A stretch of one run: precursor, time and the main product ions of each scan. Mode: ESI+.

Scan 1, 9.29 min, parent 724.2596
strong (>30%): 226.9527 683.2324 684.2352 685.2330
medium (5-30%): 158.9614 253.1087 311.9325 336.9280 362.9189 375.9315 394.3018 414.2720 431.2280 453.2316 472.9151 514.9049 686.2187 722.6113

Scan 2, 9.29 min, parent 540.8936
strong (>30%): 200.9512
medium (5-30%): 129.9892 154.0480 158.9668 165.0519 173.0836 201.9582 208.8375 226.9465 263.1353 282.2828 310.8193 336.9417 377.8788 395.2033 476.9425 538.0032 539.3011

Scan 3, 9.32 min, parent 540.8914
strong (>30%): 200.9516
medium (5-30%): 158.9630 163.1090 197.9701 200.9042 201.9493 202.1247 202.9886 226.9496 233.1924 235.1293 240.9817 270.9757 290.9574 310.9151 362.9257 475.2219 538.5999

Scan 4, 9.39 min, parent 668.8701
strong (>30%): 226.9508 362.9261 391.1515 430.9081
medium (5-30%): 158.9704 200.9527 243.9515 265.9682 365.1638 404.9046 430.9893 463.8909 468.8937 533.3475 566.8824 633.0599 634.8166 634.8839

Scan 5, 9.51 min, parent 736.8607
strong (>30%): 226.9512 362.9248
medium (5-30%): 294.9339 332.9247 378.9090 394.8913 395.3027 395.8964 399.0786 404.9122 413.2564 468.8846 476.8691 532.8621 634.8862 641.8171 693.8547 734.5009

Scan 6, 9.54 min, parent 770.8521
strong (>30%): 226.9533 294.9403 362.9265
medium (5-30%): 158.9686 184.0721 195.1337 227.0083 336.9284 363.9425 368.8819 429.3143 430.9155 497.3865 498.9010 552.2842 564.3931 619.0390 634.8870

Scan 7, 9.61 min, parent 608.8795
strong (>30%): 200.9534
medium (5-30%): 129.9904 135.0025 158.9634 177.9862 200.9848 201.9537 219.0997 226.9498 227.9572 251.1288 265.9659 297.2502 336.9359 362.8413 378.9167 406.9269 489.5182

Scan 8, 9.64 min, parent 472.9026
strong (>30%): 200.9528
medium (5-30%): 132.9864 135.0032 197.9795 200.9843 202.9550 202.9868 207.9906 223.9807 226.9546 265.9781 270.9836 333.9501 336.9268 362.3098 387.1630 401.2928 471.3242

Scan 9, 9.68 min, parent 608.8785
strong (>30%): 200.9522
medium (5-30%): 192.0788 197.9707 198.9604 201.9555 226.9514 235.1239 268.9378 270.9929 282.2764 283.2301 320.8568 336.8429 336.9281 379.9323 472.8965 556.8284 607.3035

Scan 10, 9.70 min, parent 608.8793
strong (>30%): 200.9521
medium (5-30%): 129.9852 132.9837 158.9589 173.0705 195.0718 201.9554 320.8744 321.2025 336.8285 336.9225 386.1797 404.9118 447.9339 490.2027 520.3962 539.2873 605.3821

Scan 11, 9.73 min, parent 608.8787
strong (>30%): 200.9524
medium (5-30%): 135.0088 153.0517 158.9662 211.2026 226.9509 243.9429 265.9681 268.9458 310.9247 336.9260 353.0800 375.9432 378.9198 381.2988 389.2402 435.1342 575.8429

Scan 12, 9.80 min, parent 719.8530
strong (>30%): 226.9520
medium (5-30%): 135.0529 137.0562 158.9675 200.9564 242.9308 268.1439 270.9801 294.9341 310.9346 347.1337 349.0533 362.9233 378.9158 379.9173 466.5290 528.9031 652.2967

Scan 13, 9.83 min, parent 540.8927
strong (>30%): 200.9510
medium (5-30%): 129.9867 135.0090 152.0461 158.9630 174.9420 197.9744 226.9483 234.1083 294.9388 295.1417 299.3069 337.1714 347.2846 378.2188 499.3343 500.4110 537.6148

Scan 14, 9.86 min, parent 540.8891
strong (>30%): 200.9514
medium (5-30%): 132.9872 134.9971 158.9642 172.0613 175.0370 201.9551 202.9578 202.9918 226.9549 235.1267 265.9644 292.8830 331.0786 336.9453 363.9584 367.2004 538.8666

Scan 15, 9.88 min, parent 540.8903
strong (>30%): 200.9542 226.9526
medium (5-30%): 107.9708 129.9881 132.9862 158.9630 175.9495 291.8830 298.9085 310.9270 310.9531 311.1181 450.3432 485.2983 502.1725 505.2679 507.2784 510.3355

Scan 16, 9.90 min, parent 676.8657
strong (>30%): 158.9643 336.9268 404.9193
medium (5-30%): 200.9552 226.9523 242.9312 265.9608 270.9838 336.9794 341.1240 362.9260 401.9417 405.9404 472.9039 495.8473 540.8889 640.8813 642.8779

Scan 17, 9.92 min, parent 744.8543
strong (>30%): 226.9525 336.9247 404.9194 430.9249 472.9041 540.8893
medium (5-30%): 200.9521 242.9229 277.1777 294.9456 362.9352 363.0034 403.8084 405.9147 406.9579 540.9445 609.6071 609.8921

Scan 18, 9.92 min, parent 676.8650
strong (>30%): 158.9653 200.9543 336.9293 404.9160 472.9001
medium (5-30%): 226.9536 264.1346 265.9621 302.8754 405.9189 406.9057 406.9579 430.9137 447.9077 469.9375 515.8975 646.3690 650.8657

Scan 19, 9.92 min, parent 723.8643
strong (>30%): 226.9517
medium (5-30%): 158.9668 200.9588 227.9578 265.9684 295.9503 311.1396 335.2279 369.0458 381.2958 430.9090 431.9182 447.8976 448.8828 474.9770 609.7938 704.8713 721.4788

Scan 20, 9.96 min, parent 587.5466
strong (>30%): 226.9514 587.5443
medium (5-30%): 181.1621 200.9494 259.9082 279.1528 336.9295 337.9337 404.9266 405.9110 430.9114 454.2041 472.9018 527.3490 544.4314 544.9980 547.8498 585.5081

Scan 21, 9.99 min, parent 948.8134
strong (>30%): 226.9546 472.9049 540.8960 608.8790
medium (5-30%): 158.9695 260.9360 294.9526 295.0953 336.9288 362.9218 404.9221 430.9134 506.1104 676.8857 702.8499 732.8899 742.8911 778.8453

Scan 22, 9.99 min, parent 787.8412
strong (>30%): 158.9644 226.9519 243.9419 430.9270 447.9053
medium (5-30%): 192.0049 219.0964 227.9616 242.9250 379.9130 380.9388 395.9054 448.8968 448.9776 449.9146 472.9102 562.3712 599.8637

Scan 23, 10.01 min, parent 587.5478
strong (>30%): 226.9518 587.5461
medium (5-30%): 158.9648 200.9503 227.9531 244.9313 248.8715 261.1764 265.9684 268.9525 312.8333 313.1819 329.2311 336.9316 362.9109 399.2495 535.1409 568.9820

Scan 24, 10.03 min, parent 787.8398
strong (>30%): 226.9513 378.9208 514.8754
medium (5-30%): 158.9655 200.9538 242.9231 259.9209 311.0063 312.9361 364.9360 389.1510 430.9127 435.9868 446.9068 447.9082 566.9201 692.8604 784.3641

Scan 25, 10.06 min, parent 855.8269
strong (>30%): 226.9507 430.9223 447.9015 583.8655
medium (5-30%): 199.1041 242.9271 310.9151 378.9113 379.9178 395.0861 404.9172 446.9089 515.8930 579.9112 608.8688 634.8718 703.9000 734.8143

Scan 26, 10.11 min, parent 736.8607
strong (>30%): 226.9515 362.9280 634.8696
medium (5-30%): 158.9657 265.9691 294.9409 295.9398 377.9801 379.9211 381.2489 401.9226 407.3832 430.9158 437.0882 466.2201 469.3807 663.8448 702.8734

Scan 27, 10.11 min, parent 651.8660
strong (>30%): 226.9529 242.9258 243.9427 404.9177
medium (5-30%): 129.9877 174.9589 200.9546 227.9574 243.9763 244.9160 294.9532 311.0059 325.0201 329.2495 378.9173 394.2947 420.8936 609.4100

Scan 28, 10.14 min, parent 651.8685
strong (>30%): 158.9636 226.9532
medium (5-30%): 90.9775 106.9556 122.9296 242.9223 310.0134 310.9216 312.9744 362.9337 369.6727 379.9210 392.3173 493.3104 495.0004 586.4849 649.4342 649.4990

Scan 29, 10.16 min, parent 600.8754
strong (>30%): 226.9512 430.9112
medium (5-30%): 158.9622 200.9641 251.0772 265.9549 294.9413 295.9361 362.9303 364.9466 395.0494 430.9846 431.8982 453.1854 465.2115 538.4007 598.3568 599.3356

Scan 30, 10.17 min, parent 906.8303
strong (>30%): 226.9528 362.9265 430.9142 498.8966 566.8926 702.8643
medium (5-30%): 158.9635 293.9918 392.9288 420.8775 431.9190 432.8673 499.9165 567.8716 634.8679 635.8976 798.7761 906.8387

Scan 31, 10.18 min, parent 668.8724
strong (>30%): 226.9521 362.9260 430.9154 566.8901
medium (5-30%): 158.9655 226.9960 259.9112 294.9306 328.8887 401.9229 423.1834 432.9182 498.9027 499.9101 537.2156 558.8835 634.8994 666.4479

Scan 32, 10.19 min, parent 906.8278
strong (>30%): 226.9510 430.9135 498.8978 566.8895
medium (5-30%): 174.9432 227.9601 232.8994 284.9152 294.9317 362.9288 363.9339 431.9112 516.9225 610.9065 702.8607 703.8643 840.8739 903.7064

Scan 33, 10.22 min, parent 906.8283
strong (>30%): 226.9538 362.9274 430.9187 498.9069 566.8833
medium (5-30%): 90.9742 158.9619 241.9979 303.2192 362.9929 363.9294 375.0119 410.8545 431.9428 449.2897 472.9161 499.9049 634.8735

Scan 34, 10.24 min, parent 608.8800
strong (>30%): 200.9526 226.9542
medium (5-30%): 129.9854 132.9867 135.0007 239.1150 265.9658 266.9760 270.9775 272.9700 320.9902 321.1328 325.2831 336.9260 420.8542 490.2801 548.3167 591.4182

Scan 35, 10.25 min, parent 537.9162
strong (>30%): 129.9888 200.9526 226.9526
medium (5-30%): 90.9740 158.9684 159.9737 196.0079 197.9806 200.8663 222.9727 253.1481 265.9615 267.9689 282.2676 434.8997 503.8304 535.4057 536.1105

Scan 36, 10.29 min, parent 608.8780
strong (>30%): 200.9534 336.9275
medium (5-30%): 167.9826 197.9740 226.9512 239.0899 242.9254 263.1653 265.9646 267.9716 341.1643 430.9177 434.3677 446.8749 447.9011 472.8994 475.2419 492.8869

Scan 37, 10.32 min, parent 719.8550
strong (>30%): 226.9517
medium (5-30%): 107.9690 158.9655 200.9570 227.9614 243.9425 265.9638 307.9429 362.9243 378.9447 379.9186 430.9185 431.8537 436.8974 447.9272 448.9583 566.8965 717.5386

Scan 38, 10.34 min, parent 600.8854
strong (>30%): 200.9472 226.9507 362.9309 430.9124
medium (5-30%): 158.9610 173.0759 265.9550 269.2529 294.9346 311.3040 326.9026 352.9082 424.3421 498.9030 552.3340 566.9047 585.4776 598.3715

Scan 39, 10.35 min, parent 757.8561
strong (>30%): 226.9499 270.9723 430.9105
medium (5-30%): 158.9627 197.9707 242.9203 362.9261 401.9529 417.9342 488.8671 488.9023 498.9025 540.8948 556.8427 557.8741 608.8740 671.7797 676.8617

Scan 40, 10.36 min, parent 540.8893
strong (>30%): 158.9614 200.9523 226.9499
medium (5-30%): 107.9643 129.9878 134.9969 176.0070 197.9729 202.9943 216.9236 230.9217 243.9443 268.9419 270.9758 381.1658 414.2591 420.8633 537.6098

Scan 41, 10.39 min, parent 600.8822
strong (>30%): 226.9519 430.9153
medium (5-30%): 122.0948 158.9654 227.9564 228.9581 235.1364 243.9391 294.9438 326.9964 333.2156 362.9250 363.9289 462.8799 463.8866 485.3380 498.9135 566.8904

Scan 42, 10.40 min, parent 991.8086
strong (>30%): 226.9528
medium (5-30%): 158.9604 174.9347 200.9502 243.9328 265.9617 275.1864 362.9272 404.9166 445.9829 447.9088 513.9568 540.8793 579.9200 583.8760 584.9246 651.8698 715.8985

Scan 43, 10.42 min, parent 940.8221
strong (>30%): 226.9550 362.9293 430.9148
medium (5-30%): 158.9669 270.9775 283.1512 432.9184 498.9123 606.8897 702.8633 734.8593 802.8167 805.8307 809.8807 814.8156 826.9265 838.8212 937.7735

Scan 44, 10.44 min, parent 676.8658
strong (>30%): 200.9543 336.9264
medium (5-30%): 135.0034 212.1038 226.9520 243.9565 265.9650 270.9759 305.2042 309.2261 316.9520 378.9332 404.9256 415.3234 425.0569 430.9125 524.8248 564.0195

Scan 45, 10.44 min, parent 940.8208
strong (>30%): 226.9509 430.9219
medium (5-30%): 158.9642 242.9303 265.9622 276.9328 294.9312 491.9421 533.9047 566.9017 600.8779 636.8723 702.8701 709.8369 786.3837 802.7191 815.2855 937.7656

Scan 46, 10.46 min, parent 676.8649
strong (>30%): 200.9560 226.9523 265.9638 336.9295 404.9161 472.9009
medium (5-30%): 270.9725 338.9441 362.9223 381.2943 406.9563 430.9145 447.9024 515.8943 566.8774 584.8938 605.8760 674.9750

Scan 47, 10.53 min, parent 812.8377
strong (>30%): 150.1256 226.9538 362.9332 472.9125 540.8890 608.8762
medium (5-30%): 158.9630 227.9446 244.9319 265.9642 336.9151 404.9142 430.9099 469.9304 676.7629 676.8791 677.9020 678.8976

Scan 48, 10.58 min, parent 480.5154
strong (>30%): 480.5136
medium (5-30%): 135.0022 137.0051 140.9537 194.1146 205.0819 230.0588 232.9415 236.7660 256.2729 261.0998 263.1555 263.1910 343.2296 345.1902 362.9580 478.2009 478.3054

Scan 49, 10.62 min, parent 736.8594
strong (>30%): 158.9660 226.9516 362.9273 430.9190
medium (5-30%): 227.9463 229.9554 257.1330 294.9464 364.9387 380.0328 498.8989 566.8837 587.2311 599.8712 634.8749 704.8535 733.5746 735.0762

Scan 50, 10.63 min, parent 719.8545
strong (>30%): 226.9522
medium (5-30%): 158.9659 175.9545 197.9730 200.9501 216.9211 237.2493 242.9260 311.9276 329.1478 362.9217 379.9118 401.3834 411.8654 463.8771 469.9276 540.9199 650.4416

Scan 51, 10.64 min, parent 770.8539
strong (>30%): 226.9505 362.9263 430.9141
medium (5-30%): 158.9629 228.9542 257.1006 294.9373 318.0317 363.9277 388.8547 394.8862 431.9160 498.8907
weak (<5%): 159.9700 227.9558 556.8552 701.4010 767.6292

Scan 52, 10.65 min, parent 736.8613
strong (>30%): 158.9644 226.9518 430.9096 498.9146
medium (5-30%): 270.9791 336.9265 362.9259 431.3099 435.1540 498.8885 498.8962 502.8846 538.9258 566.8964 566.9286 634.8795 702.8649 733.4462

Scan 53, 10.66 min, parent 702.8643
strong (>30%): 226.9517 362.9290
medium (5-30%): 158.9631 227.9543 294.9366 430.9137 498.8978
weak (<5%): 90.9753 228.9562 288.9284 342.1488 365.9314 390.4815 409.3084 431.9212 475.9604 566.8832

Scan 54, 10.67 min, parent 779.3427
strong (>30%): 226.9512
medium (5-30%): 236.1438 242.9199 294.9231 302.0540 362.9156 377.1322 430.9128 437.1827 438.1698 471.1571 498.9254 634.9523 650.9284 709.1339 718.8494 755.5746 777.5204

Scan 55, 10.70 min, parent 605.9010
strong (>30%): 200.9523 226.9513 265.9637
medium (5-30%): 129.9890 132.9839 158.9630 197.9706 203.1708 227.9562 242.9297 247.1728 267.9652 317.2099 336.9280 379.9208 443.9235 486.8338 603.4537

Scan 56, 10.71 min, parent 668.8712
strong (>30%): 158.9633 226.9525 362.9251 430.9105 498.9012
medium (5-30%): 294.9356 307.1190 398.2247 404.9224 462.8757 462.9613 465.2104 499.9107 504.8568 599.4924 609.8475 634.8757 635.8773

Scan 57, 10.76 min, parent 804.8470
strong (>30%): 226.9512 362.9278 430.9117
medium (5-30%): 158.9626 227.9561 242.9266 294.9440 364.9886 463.8777 464.9027 472.9270 498.9019 530.6709 566.8777 583.4377 707.4622 770.8473 801.6930

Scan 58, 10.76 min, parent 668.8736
strong (>30%): 226.9530 294.9445 362.9272 566.8879
medium (5-30%): 129.9876 158.9643 227.0257 227.9577 242.9204 256.1004 326.8918 336.9360 430.9227 478.8835 498.9063 567.9146 634.8837 645.7661

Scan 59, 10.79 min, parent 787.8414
strong (>30%): 226.9537 362.9308 379.9157 430.9106 430.9343
medium (5-30%): 129.9829 265.9599 294.9399 336.9323 429.2194 430.9261 431.9449 446.9172 447.9023 450.0022 467.1981 540.8926 785.5691

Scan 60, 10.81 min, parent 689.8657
strong (>30%): 158.9659 226.9520 336.9232 566.8843
medium (5-30%): 135.0020 216.9420 281.7486 294.9429 297.2079 352.8947 362.9326 420.8871 430.9199 447.9265 486.9131 488.8758 579.4789 686.4367

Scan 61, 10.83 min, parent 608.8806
strong (>30%): 200.9527 226.9523 336.9267
medium (5-30%): 129.9921 132.9911 158.9640 215.7973 227.9592 249.1416 265.9617 266.9767 267.9711 268.9405 358.2145 366.9073 413.2645 472.8953 606.4164

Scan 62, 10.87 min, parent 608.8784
strong (>30%): 158.9651 200.9538 226.9512 265.9617 336.9268
medium (5-30%): 107.9625 135.0042 197.0756 202.9579 243.9401 266.9689 270.9707 283.2635 366.8957 447.9260 455.1702 545.3495 583.8796

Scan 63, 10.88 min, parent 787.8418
strong (>30%): 226.9507 362.9286
medium (5-30%): 158.9573 160.9688 200.9555 216.9338 243.9406 245.9414 294.9437 310.1357 311.9454 312.9212 378.8989 379.9196 409.1519 430.9078 514.8904 532.8596

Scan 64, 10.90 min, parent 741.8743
strong (>30%): 200.9536 226.9538 265.9605 336.9273 362.9249
medium (5-30%): 92.9776 226.2077 268.9439 333.9450 380.9493 381.2951 404.9184 430.9121 447.9008 472.8891 488.8688 498.8795 556.8659

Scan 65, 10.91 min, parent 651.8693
strong (>30%): 158.9636 175.9547 226.9523 243.9485
medium (5-30%): 174.9421 242.9250 265.9621 307.1638 307.9561 336.9181 352.8932 362.9318 364.9200 431.9601 462.9649 540.3372 584.7842 649.4476

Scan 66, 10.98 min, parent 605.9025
strong (>30%): 200.9539 226.9539 265.9654
medium (5-30%): 101.0603 129.9876 132.9886 158.9656 197.9709 201.9577 217.9310 221.9746 227.9582 259.1063 266.9640 298.9018 299.1565 336.9497 447.9225

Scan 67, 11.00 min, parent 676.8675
strong (>30%): 226.9503 265.9670 336.9265 362.9289 404.9099 469.9288
medium (5-30%): 197.9708 226.9928 266.9882 365.9322 401.9323 430.9189 446.8994 447.9162 472.9048 473.9153 514.8658 549.2936

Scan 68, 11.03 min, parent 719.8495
strong (>30%): 200.9533 226.9511 310.9266
medium (5-30%): 155.8497 158.9630 174.9405 236.9838 243.9392 265.9682 266.9612 294.9372 362.9279 378.2753 404.9217 421.9079 430.9190 446.9007 665.9095

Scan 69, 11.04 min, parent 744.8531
strong (>30%): 226.9539 336.9223 362.9280 469.9237 472.9054 540.8934
medium (5-30%): 158.9706 265.9640 267.9651 294.9395 402.9413 470.9349 474.6911 474.9302 498.8965 499.8927 608.8635 719.8613

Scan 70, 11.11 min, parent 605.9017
strong (>30%): 200.9530 226.9536 265.9595
medium (5-30%): 129.9890 135.0069 158.9688 197.9756 216.9335 227.0292 230.9290 239.9677 298.9106 299.9112 333.9648 336.9235 362.9306 430.9061 431.3204

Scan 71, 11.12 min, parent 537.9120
strong (>30%): 129.9872 200.9530
medium (5-30%): 131.0001 135.0508 158.9640 197.9752 226.9560 232.9233 244.9755 265.9659 281.0646 294.6748 298.9091 336.9199 337.0378 413.8482 497.3596 535.3126

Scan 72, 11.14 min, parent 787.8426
strong (>30%): 226.9521 447.9028
medium (5-30%): 158.9653 242.9256 243.9483 284.9040 336.9092 362.9295 378.9078 379.9157 391.9151 430.9128 488.8822 498.8978 702.8784 717.4749 734.8073 782.7472

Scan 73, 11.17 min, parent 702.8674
strong (>30%): 226.9536 362.9304
medium (5-30%): 158.9648 294.9406 430.9167
weak (<5%): 227.9563 228.0058 228.9633 352.9010 363.9334 428.9119

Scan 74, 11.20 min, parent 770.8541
strong (>30%): 226.9531 362.9279 430.9171
medium (5-30%): 158.9658 294.9448 498.9051 566.8979
weak (<5%): 184.0726 185.0812 227.9603 228.9502 269.9081 363.9366 401.9207 420.8917 431.9232 702.8473 702.8956

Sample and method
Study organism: Scleractinia
Instrument: maXis
Preparation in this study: Scrapings from ARMS units extracted and analysed by LC-MS/MS on a Bruker maXis qTOF.
Material: ARMS unit scrapings
Method: maXis qTOF LC-MS
Setting: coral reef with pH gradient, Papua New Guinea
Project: Papua New Guinea pH gradient ARMS
MassIVE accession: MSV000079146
